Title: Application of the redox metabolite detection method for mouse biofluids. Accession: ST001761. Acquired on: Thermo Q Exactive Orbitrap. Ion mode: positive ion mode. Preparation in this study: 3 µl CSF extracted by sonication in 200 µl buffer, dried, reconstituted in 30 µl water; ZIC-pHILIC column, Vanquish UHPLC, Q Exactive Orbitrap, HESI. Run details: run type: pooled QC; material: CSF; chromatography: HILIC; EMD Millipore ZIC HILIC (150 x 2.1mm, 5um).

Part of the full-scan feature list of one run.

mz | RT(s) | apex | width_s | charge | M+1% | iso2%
173.154 | 869 | 1.9e4 | 65 | - | - | -
157.028 | 869 | 1.9e4 | 12 | - | - | -
156.113 | 869 | 1.9e4 | 17 | - | - | -
118.065 | 869 | 1.8e4 | 15 | - | - | -
156.150 | 869 | 1.8e4 | 11 | - | - | -
119.040 | 869 | 1.8e4 | 20 | - | - | -
141.066 | 869 | 1.7e4 | 23 | - | - | -
152.107 | 869 | 1.7e4 | 14 | - | - | -
577.413 | 869 | 1.7e4 | 18 | - | - | -
133.101 | 869 | 1.6e4 | 29 | - | - | -
156.102 | 871 | 2.5e4 | 158 | - | - | -
457.157 | 871 | 1.9e4 | 14 | - | - | -
100.039 | 871 | 1.8e4 | 9 | - | - | -
170.165 | 872 | 3.6e4 | 107 | - | - | -
460.269 | 872 | 2.7e4 | 47 | - | - | -
380.336 | 872 | 2.6e4 | 131 | - | - | -
138.103 | 872 | 2.5e4 | 132 | - | - | -
88.112 | 872 | 2.3e4 | 33 | - | - | -
159.100 | 872 | 2.2e4 | 33 | - | - | -
153.102 | 872 | 2.2e4 | 20 | - | - | -
183.138 | 872 | 2.1e4 | 59 | - | - | -
247.906 | 872 | 2.0e4 | 29 | - | - | -
297.058 | 872 | 2.0e4 | 14 | - | - | -
150.103 | 872 | 1.7e4 | 14 | - | - | -
152.082 | 872 | 1.6e4 | 12 | - | - | -
195.088 | 872 | 1.6e4 | 15 | - | - | -
210.181 | 874 | 3.6e4 | 68 | - | - | -
449.366 | 874 | 3.3e4 | 38 | - | - | -
222.112 | 874 | 2.7e4 | 162 | - | - | -
472.339 | 874 | 2.7e4 | 56 | - | - | -
122.060 | 874 | 2.6e4 | 54 | - | - | -
317.149 | 874 | 2.6e4 | 48 | - | - | -
437.345 | 874 | 2.5e4 | 75 | - | - | -
126.091 | 874 | 2.5e4 | 110 | - | - | -
208.133 | 874 | 2.4e4 | 11 | - | - | -
417.238 | 874 | 2.3e4 | 40 | - | - | -
210.112 | 874 | 2.3e4 | 11 | - | - | -
327.252 | 874 | 2.1e4 | 87 | - | - | -
358.201 | 874 | 2.0e4 | 11 | - | - | -
417.040 | 874 | 1.9e4 | 20 | - | - | -
